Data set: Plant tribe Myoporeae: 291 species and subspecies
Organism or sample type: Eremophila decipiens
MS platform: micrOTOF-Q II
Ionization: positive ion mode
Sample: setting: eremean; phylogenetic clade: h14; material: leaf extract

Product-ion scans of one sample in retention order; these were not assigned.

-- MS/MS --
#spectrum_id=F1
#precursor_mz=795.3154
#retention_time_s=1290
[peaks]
778.3403: 61;
777.3582: 98;
663.2758: 56;
646.2654: 49;
645.2590: 100;
627.2932: 75;
436.2950: 48;
282.2582: 49

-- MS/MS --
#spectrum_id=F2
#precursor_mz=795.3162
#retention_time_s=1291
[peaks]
778.3238: 81;
777.3121: 100;
646.2925: 30;
645.2648: 35;
570.6172: 31;
515.1266: 36

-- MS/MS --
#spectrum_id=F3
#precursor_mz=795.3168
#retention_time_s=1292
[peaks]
778.3217: 100;
777.3525: 99;
664.2949: 31;
663.2905: 34;
645.2659: 64;
628.2744: 34;
627.2707: 51;
515.1580: 31;
515.1122: 29;
470.4571: 28

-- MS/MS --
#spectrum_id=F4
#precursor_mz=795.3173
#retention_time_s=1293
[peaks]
779.3291: 17;
778.3323: 55;
777.3522: 100;
646.2189: 19;
645.2552: 38;
628.3474: 14;
627.2521: 31

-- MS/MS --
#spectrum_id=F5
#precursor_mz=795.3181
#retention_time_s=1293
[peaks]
778.3088: 34;
777.3206: 100;
646.2812: 20;
645.4370: 19;
645.2557: 31;
627.2518: 30;
517.2642: 19;
205.1175: 22;
201.1594: 25

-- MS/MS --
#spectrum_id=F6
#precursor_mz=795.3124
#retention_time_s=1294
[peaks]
793.4398: 18;
778.3250: 90;
777.4173: 68;
777.3408: 100;
663.2635: 36;
645.2577: 35;
628.2502: 19;
627.2437: 36

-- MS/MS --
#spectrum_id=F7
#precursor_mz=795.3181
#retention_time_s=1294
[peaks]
778.5050: 26;
778.3710: 47;
777.3569: 100;
761.4499: 25;
663.2642: 30;
645.3464: 31;
645.2711: 41;
515.1655: 33

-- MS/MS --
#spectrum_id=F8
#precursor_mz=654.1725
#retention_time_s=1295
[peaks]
654.1801: 35;
597.1644: 11;
596.2498: 14;
596.1706: 37;
595.1731: 42;
594.1686: 100;
509.2645: 5;
506.1792: 4

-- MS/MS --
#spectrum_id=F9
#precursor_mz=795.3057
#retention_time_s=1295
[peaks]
793.3431: 27;
778.3906: 50;
778.3264: 54;
777.3438: 100;
516.1538: 28;
515.1648: 44;
299.2231: 28

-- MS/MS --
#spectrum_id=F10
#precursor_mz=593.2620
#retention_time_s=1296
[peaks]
534.2927: 42;
533.2495: 100;
203.1788: 71;
201.1503: 45

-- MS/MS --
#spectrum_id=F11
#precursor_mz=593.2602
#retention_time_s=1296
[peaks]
575.2875: 23;
534.3557: 39;
534.2559: 27;
533.2507: 100;
203.1783: 31;
95.0845: 20

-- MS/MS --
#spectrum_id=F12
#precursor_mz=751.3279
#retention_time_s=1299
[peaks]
620.2884: 77;
619.3064: 100;
601.3448: 66;
601.2789: 49;
137.1044: 51

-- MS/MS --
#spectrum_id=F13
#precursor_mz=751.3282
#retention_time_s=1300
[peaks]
734.5083: 29;
619.3012: 91;
607.4227: 39;
602.3285: 44;
601.2801: 100;
489.1612: 40;
481.4058: 30

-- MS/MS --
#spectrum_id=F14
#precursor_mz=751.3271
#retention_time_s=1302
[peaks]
619.2905: 100;
602.3082: 28;
601.2854: 44;
582.5262: 19;
489.1628: 40;
343.1874: 20;
133.1012: 18

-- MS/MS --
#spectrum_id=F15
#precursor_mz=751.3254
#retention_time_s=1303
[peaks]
620.3926: 24;
620.2916: 30;
619.2862: 100;
602.3068: 40;
601.2994: 52;
490.1685: 22;
489.1523: 24;
271.0776: 30

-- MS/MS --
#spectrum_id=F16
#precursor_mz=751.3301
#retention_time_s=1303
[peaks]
620.2920: 22;
619.2914: 73;
602.2863: 24;
601.2796: 100;
595.8547: 20;
489.1497: 16;
437.2259: 16;
387.1886: 16

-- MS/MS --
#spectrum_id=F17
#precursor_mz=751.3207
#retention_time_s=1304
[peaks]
749.3618: 39;
712.9343: 29;
687.0646: 31;
650.6744: 26;
620.3909: 26;
619.3308: 66;
619.2823: 100;
602.2750: 53;
601.2796: 62;
475.1794: 26

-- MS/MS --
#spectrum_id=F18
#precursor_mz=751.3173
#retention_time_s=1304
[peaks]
748.2568: 26;
709.4852: 28;
620.3111: 35;
619.2907: 100;
601.2802: 91;
489.2142: 26;
489.1463: 27;
475.2998: 26

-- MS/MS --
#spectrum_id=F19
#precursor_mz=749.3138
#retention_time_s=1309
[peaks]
747.3861: 62;
619.2908: 78;
602.2631: 34;
601.2999: 100

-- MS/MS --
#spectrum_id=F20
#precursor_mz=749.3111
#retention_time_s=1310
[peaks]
747.3564: 53;
619.2790: 100;
601.2896: 75;
131.0477: 75

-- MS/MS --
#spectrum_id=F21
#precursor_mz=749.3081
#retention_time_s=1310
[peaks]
747.3904: 53;
620.3486: 53;
619.2747: 47;
601.2758: 70;
569.4050: 33;
491.1797: 33;
489.1360: 55;
131.0517: 100

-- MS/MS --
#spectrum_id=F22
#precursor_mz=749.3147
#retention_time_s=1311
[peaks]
747.3798: 61;
619.2895: 100;
602.2673: 45;
601.2842: 61;
576.4970: 38;
495.1917: 32;
489.1668: 45;
380.2468: 34;
131.0494: 70

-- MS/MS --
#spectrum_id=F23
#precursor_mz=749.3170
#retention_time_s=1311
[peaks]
747.4442: 57;
747.3724: 69;
620.2841: 39;
619.2801: 97;
601.2753: 100;
489.1385: 39;
131.0481: 42

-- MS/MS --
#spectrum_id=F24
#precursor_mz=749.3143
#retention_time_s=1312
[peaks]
747.4320: 50;
747.3649: 83;
619.2876: 100;
602.2988: 42;
601.2673: 58;
357.2144: 37;
131.0492: 92

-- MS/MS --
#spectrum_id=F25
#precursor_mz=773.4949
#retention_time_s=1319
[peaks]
757.4611: 8;
755.5653: 5;
755.4751: 7;
739.4564: 8;
719.4720: 6;
653.4600: 6;
627.3434: 7;
613.4678: 12;
612.6740: 6;
612.4690: 47;
611.4758: 100;
607.3957: 9;
593.4571: 5;
537.4608: 6;
398.2432: 6;
385.2773: 5;
348.2382: 5;
339.2276: 5;
335.2581: 31;
334.2518: 6;
333.2397: 21;
262.2069: 5;
261.2159: 8;
259.2130: 16;
241.1922: 6;
173.1342: 4;
149.1322: 6;
147.1165: 7

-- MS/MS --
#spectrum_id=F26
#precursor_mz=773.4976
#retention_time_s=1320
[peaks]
757.4926: 5;
756.5176: 7;
755.4879: 11;
719.4999: 12;
701.4063: 6;
613.4775: 5;
612.4764: 54;
611.6888: 6;
611.4658: 100;
609.4465: 5;
608.3832: 5;
607.3878: 5;
593.4578: 11;
352.2928: 5;
337.2702: 7;
336.2634: 13;
335.2632: 44;
334.2511: 6;
333.2407: 18;
315.2066: 6;
269.2130: 6;
261.2191: 9;
259.2095: 16;
257.2267: 6;
243.2072: 6;
161.1431: 8;
147.1147: 5;
145.0974: 7

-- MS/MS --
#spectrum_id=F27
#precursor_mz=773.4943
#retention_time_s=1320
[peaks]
758.4856: 6;
757.5372: 5;
756.5828: 6;
756.4964: 6;
755.5857: 5;
755.5139: 5;
755.4496: 8;
737.4882: 5;
719.5758: 4;
701.5209: 5;
653.4964: 6;
613.4648: 11;
612.6436: 5;
612.4741: 51;
611.4735: 100;
593.4937: 7;
529.4036: 5;
528.4703: 4;
503.3832: 6;
387.2762: 4;
351.2424: 5;
336.2688: 6;
335.2588: 24;
334.2422: 5;
333.2370: 14;
259.2081: 19;
241.1948: 4;
159.1189: 5

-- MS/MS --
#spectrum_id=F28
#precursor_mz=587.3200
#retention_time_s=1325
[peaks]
465.2910: 7;
433.1999: 5;
331.1803: 6;
330.2316: 5;
330.1765: 18;
329.1749: 100;
311.1613: 33;
287.1248: 7;
274.1100: 7;
273.1063: 7;
255.1491: 7;
245.0712: 5;
235.1375: 10;
235.0954: 15;
233.0802: 14;
221.0791: 7;
207.0656: 31;
181.0451: 5;
137.1315: 63;
123.1141: 11;
109.1023: 14;
107.0482: 5;
105.0331: 73;
81.0693: 69

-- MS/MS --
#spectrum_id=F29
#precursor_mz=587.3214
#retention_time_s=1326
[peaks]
465.3129: 8;
357.2079: 8;
330.1825: 23;
329.1773: 100;
313.1768: 12;
311.1656: 29;
287.1288: 9;
274.1181: 9;
273.1495: 11;
273.1113: 12;
259.1259: 7;
245.0748: 6;
235.0944: 13;
233.0760: 16;
221.0813: 7;
217.1002: 7;
207.0655: 51;
205.0544: 6;
138.1347: 6;
137.1330: 80;
131.0515: 8;
123.1161: 7;
109.1026: 28;
106.0342: 9;
105.0345: 70;
95.0839: 9;
82.0744: 7;
81.0700: 65

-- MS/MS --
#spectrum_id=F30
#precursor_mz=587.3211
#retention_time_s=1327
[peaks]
466.3121: 5;
465.3201: 6;
330.1823: 14;
329.1739: 100;
313.2842: 6;
312.1682: 10;
311.1652: 40;
287.1369: 5;
284.1761: 5;
273.1648: 8;
273.1073: 7;
259.1275: 5;
247.1010: 6;
235.0920: 16;
233.0803: 8;
222.0727: 5;
221.0878: 5;
219.0670: 11;
208.0814: 6;
207.0652: 50;
205.0434: 5;
138.1362: 7;
137.1316: 63;
109.1011: 23;
105.0340: 67;
95.0861: 7;
81.0691: 64;
67.0554: 6

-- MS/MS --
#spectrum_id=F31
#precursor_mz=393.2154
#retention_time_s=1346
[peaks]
378.2568: 6;
377.2635: 28;
376.2602: 100;
375.2174: 10;
371.7189: 6;
358.2176: 8;
357.2029: 25;
316.1970: 13;
315.1949: 65;
297.1902: 6;
273.1748: 9;
263.0808: 17;
260.1411: 6;
259.1343: 28;
249.0668: 8;
246.1020: 7;
245.1561: 10;
245.0801: 21;
231.1382: 7;
231.1012: 16;
221.0835: 21;
218.1055: 6;
217.0974: 6;
207.0699: 8;
205.0908: 7;
203.0724: 26;
159.0733: 6;
93.0811: 6

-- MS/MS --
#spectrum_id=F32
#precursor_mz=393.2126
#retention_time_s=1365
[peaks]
377.2628: 22;
376.2621: 100;
375.2294: 10;
358.2156: 5;
357.2043: 10;
316.2007: 8;
315.2013: 21;
302.1696: 5;
259.1524: 6;
245.1625: 7;
245.0786: 8;
231.0929: 7;
221.0799: 24;
205.0855: 8

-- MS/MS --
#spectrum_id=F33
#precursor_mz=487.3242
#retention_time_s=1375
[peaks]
352.2227: 5;
351.2128: 16;
334.2113: 35;
333.2067: 100;
315.1988: 13;
235.0997: 7;
222.0877: 10;
221.0807: 79;
207.0713: 14;
203.0737: 9;
181.0471: 7;
138.1346: 11;
137.1329: 62;
82.0761: 9;
81.0692: 56

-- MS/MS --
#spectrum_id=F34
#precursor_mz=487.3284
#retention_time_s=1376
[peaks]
352.2487: 7;
351.2155: 14;
334.2106: 30;
333.2054: 100;
316.2002: 3;
315.1968: 16;
289.2448: 3;
277.1320: 3;
235.0996: 5;
222.0848: 11;
221.0826: 81;
207.0653: 10;
203.0732: 7;
189.0870: 2;
181.0521: 9;
177.0960: 3;
138.1390: 5;
137.1317: 68;
95.0903: 8;
83.0829: 3;
82.0713: 5;
81.0697: 53;
67.0532: 3

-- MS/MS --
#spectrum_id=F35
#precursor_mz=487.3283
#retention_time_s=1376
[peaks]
351.2175: 17;
335.2171: 3;
334.2124: 16;
333.2069: 100;
315.2647: 2;
315.1968: 11;
277.1458: 2;
235.0983: 4;
223.0962: 2;
222.0832: 9;
221.0824: 70;
207.0749: 8;
203.0732: 8;
181.0511: 10;
138.1361: 10;
137.1329: 73;
82.0766: 2;
81.0702: 50

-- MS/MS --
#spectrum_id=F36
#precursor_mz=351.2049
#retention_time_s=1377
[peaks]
316.2004: 6;
315.1952: 19;
273.1440: 4;
259.1301: 7;
247.1884: 4;
231.0962: 10;
222.0884: 11;
221.0817: 59;
217.1254: 6;
217.0881: 8;
207.0683: 9;
205.0897: 4;
204.0747: 17;
203.0695: 100;
189.0556: 15;
181.0939: 4;
181.0508: 20;
177.0880: 5;
165.0513: 8;
163.0784: 10;
163.0383: 15;
149.0225: 5;
147.1201: 4;
135.1170: 5;
109.1007: 5;
81.0689: 5

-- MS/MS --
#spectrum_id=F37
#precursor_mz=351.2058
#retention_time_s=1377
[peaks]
333.2054: 3;
316.1988: 3;
315.1909: 16;
259.1765: 7;
259.1432: 4;
255.1917: 3;
245.1146: 4;
235.1045: 4;
231.0942: 3;
222.0887: 8;
221.0804: 79;
219.0907: 4;
218.0884: 3;
217.0864: 10;
207.0626: 12;
205.0924: 5;
204.1493: 3;
204.0733: 14;
203.0708: 100;
190.0560: 3;
189.0606: 14;
181.0546: 7;
165.0551: 6;
163.0783: 4;
163.0364: 9;
69.0697: 3

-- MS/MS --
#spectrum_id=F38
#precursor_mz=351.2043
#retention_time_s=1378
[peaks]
333.2022: 4;
316.2040: 4;
315.1978: 14;
259.1331: 7;
257.2078: 3;
249.1171: 3;
235.0994: 5;
231.0998: 8;
222.0829: 6;
221.0814: 78;
219.0939: 3;
217.0868: 10;
207.0668: 16;
205.0789: 6;
204.0788: 20;
203.0710: 100;
191.1056: 3;
191.0704: 4;
190.0515: 4;
189.0563: 12;
182.0508: 3;
181.0503: 11;
177.1243: 4;
177.0886: 6;
165.0511: 10;
163.0436: 16;
149.0252: 4;
69.0740: 4

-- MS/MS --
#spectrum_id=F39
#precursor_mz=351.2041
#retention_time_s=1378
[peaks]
333.1971: 4;
316.2068: 5;
315.1948: 17;
259.1391: 3;
235.0982: 5;
231.0992: 3;
222.0819: 9;
221.0811: 48;
218.0867: 4;
217.1608: 3;
217.0911: 4;
207.0703: 7;
205.0884: 4;
204.0740: 12;
203.0705: 100;
190.0641: 4;
189.0552: 14;
181.0479: 12;
177.0921: 6;
165.0522: 11;
164.0405: 3;
163.0751: 4;
163.0387: 13;
137.0601: 5;
123.0463: 3;
95.0946: 3;
71.0864: 4;
69.0692: 5

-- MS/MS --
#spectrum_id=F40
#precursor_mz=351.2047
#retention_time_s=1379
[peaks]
333.2044: 6;
316.2472: 6;
316.2025: 6;
315.1966: 16;
274.1777: 4;
259.1358: 4;
236.1194: 4;
235.1041: 5;
231.1013: 7;
222.0826: 15;
221.0835: 68;
217.1096: 11;
217.0925: 8;
207.0728: 8;
205.0858: 5;
204.0739: 14;
203.0717: 100;
191.0551: 5;
190.0747: 5;
189.0558: 19;
181.0486: 13;
175.0793: 4;
165.0570: 8;
163.0412: 15;
151.0362: 6;
137.0616: 4;
95.0851: 6;
69.0709: 7

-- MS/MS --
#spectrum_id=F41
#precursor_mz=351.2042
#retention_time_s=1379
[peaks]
334.3114: 4;
333.2107: 4;
316.1928: 8;
315.1979: 19;
287.2046: 4;
259.1323: 3;
249.1089: 5;
237.0824: 3;
232.1442: 6;
231.1484: 3;
222.0810: 7;
221.0830: 74;
217.1217: 6;
217.0874: 9;
208.0691: 6;
207.0690: 12;
205.0799: 6;
204.0739: 17;
203.1849: 4;
203.0720: 100;
191.0726: 4;
189.0544: 10;
181.0510: 9;
177.0902: 9;
165.0574: 7;
163.0404: 13;
109.1194: 4;
69.0729: 6

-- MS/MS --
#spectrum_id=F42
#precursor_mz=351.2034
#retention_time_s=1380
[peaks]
333.2181: 5;
316.2122: 4;
315.1967: 20;
277.1302: 3;
259.1368: 5;
235.0962: 10;
232.1239: 4;
231.1027: 7;
222.0838: 10;
221.0809: 65;
217.0884: 11;
208.0670: 5;
207.0656: 10;
205.0891: 8;
204.0742: 20;
203.0704: 100;
191.0758: 4;
189.0561: 12;
181.0547: 15;
177.0578: 5;
167.0288: 4;
165.0539: 5;
163.0465: 11;
137.0603: 4;
71.0762: 3;
69.0692: 8

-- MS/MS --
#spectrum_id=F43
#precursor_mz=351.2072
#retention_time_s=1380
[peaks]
334.2020: 5;
316.2471: 4;
316.1954: 9;
315.2015: 18;
259.1263: 5;
231.1027: 6;
222.0826: 10;
221.0812: 67;
217.0889: 6;
207.0680: 11;
205.1231: 6;
205.0827: 5;
204.0756: 13;
203.0725: 100;
189.0507: 11;
181.0519: 23;
177.0898: 7;
165.0568: 7;
163.0729: 7;
163.0382: 11;
137.0549: 5;
119.0591: 5;
109.0958: 5

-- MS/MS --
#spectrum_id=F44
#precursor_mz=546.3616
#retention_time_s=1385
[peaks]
413.1433: 6;
393.2276: 11;
376.2252: 28;
375.3230: 9;
375.2165: 100;
358.2128: 13;
357.2060: 63;
334.2115: 9;
333.2754: 8;
333.2107: 43;
316.2134: 5;
315.1956: 15;
272.2601: 6;
263.1259: 8;
263.0877: 28;
222.0844: 5;
221.0788: 19;
138.1336: 6;
137.1315: 28;
81.0708: 14

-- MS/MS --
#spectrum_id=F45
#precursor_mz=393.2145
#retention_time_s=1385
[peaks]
378.2602: 6;
377.2690: 33;
376.4603: 5;
376.2650: 100;
375.2087: 12;
357.3096: 6;
357.2091: 18;
334.2100: 7;
333.2108: 8;
317.2000: 8;
316.2015: 7;
315.2056: 40;
302.1725: 7;
293.2002: 8;
287.2037: 7;
269.2101: 6;
263.0905: 8;
259.1423: 7;
245.1212: 9;
245.0827: 18;
236.7629: 7;
231.1055: 8;
221.1219: 8;
221.0800: 26;
217.0894: 6;
207.0639: 7;
205.1368: 6;
203.0714: 15

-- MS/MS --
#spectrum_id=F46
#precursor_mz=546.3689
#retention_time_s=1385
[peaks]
511.3376: 5;
410.0793: 4;
394.2281: 5;
393.2433: 6;
377.2254: 3;
376.2936: 7;
376.2222: 27;
375.3473: 3;
375.2186: 100;
358.2211: 9;
357.2062: 42;
335.2021: 3;
334.2087: 9;
333.3651: 3;
333.2060: 38;
316.2015: 5;
315.1972: 18;
265.1015: 3;
264.1042: 7;
263.0911: 32;
221.0826: 12;
137.1324: 32;
82.0740: 3;
81.0706: 17;
67.0589: 3

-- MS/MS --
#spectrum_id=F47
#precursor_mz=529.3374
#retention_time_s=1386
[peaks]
512.3376: 8;
393.2331: 7;
376.2185: 32;
375.3868: 6;
375.2178: 88;
358.2032: 34;
357.2058: 97;
334.2136: 14;
333.2060: 91;
317.2214: 6;
316.1950: 9;
315.1942: 55;
264.1085: 13;
263.0939: 69;
245.0888: 8;
222.1148: 7;
222.0824: 6;
221.0861: 27;
214.1585: 6;
203.0690: 6;
138.1350: 9;
137.1324: 100;
95.0850: 5;
81.0691: 56

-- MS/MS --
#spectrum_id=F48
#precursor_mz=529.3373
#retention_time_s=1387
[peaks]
512.3414: 3;
377.2317: 8;
376.2234: 27;
375.3241: 7;
375.2186: 92;
359.2226: 3;
358.2132: 26;
357.2070: 100;
334.2164: 20;
333.2053: 43;
316.2019: 7;
315.3695: 5;
315.1925: 45;
305.1429: 3;
289.2477: 3;
287.2113: 3;
278.1376: 5;
264.0914: 15;
263.0922: 59;
259.1725: 3;
222.0887: 4;
221.0816: 39;
177.0531: 4;
138.1387: 7;
137.1329: 65;
95.0858: 8;
81.0696: 47

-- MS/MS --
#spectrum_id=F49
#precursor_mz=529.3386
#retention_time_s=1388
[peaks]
511.3528: 3;
393.2300: 3;
377.2213: 3;
376.2203: 30;
375.2178: 100;
359.2238: 3;
358.2109: 22;
357.2066: 91;
335.2165: 4;
334.2734: 3;
334.2090: 12;
333.2072: 49;
316.2018: 10;
315.1961: 37;
277.1118: 3;
264.0961: 8;
263.0928: 50;
259.1407: 4;
249.0861: 3;
245.1523: 3;
245.0806: 6;
222.0852: 6;
221.0832: 27;
138.1374: 10;
137.1324: 79;
95.0863: 3;
81.0704: 46;
79.0526: 3

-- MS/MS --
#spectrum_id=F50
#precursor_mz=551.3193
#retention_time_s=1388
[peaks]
417.2097: 5;
416.2179: 17;
415.2083: 100;
398.2104: 6;
397.2022: 19;
333.2063: 6

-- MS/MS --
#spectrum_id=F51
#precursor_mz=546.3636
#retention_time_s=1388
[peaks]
511.4141: 3;
511.3470: 3;
394.2275: 2;
393.2223: 11;
377.2652: 3;
377.2150: 5;
376.2222: 21;
375.2174: 100;
358.2082: 12;
357.2032: 56;
335.1983: 3;
334.2165: 10;
333.2061: 44;
316.2007: 3;
315.1961: 14;
264.0956: 6;
263.0904: 39;
221.0813: 14;
138.1378: 6;
137.1339: 44;
82.0746: 3;
81.0708: 16
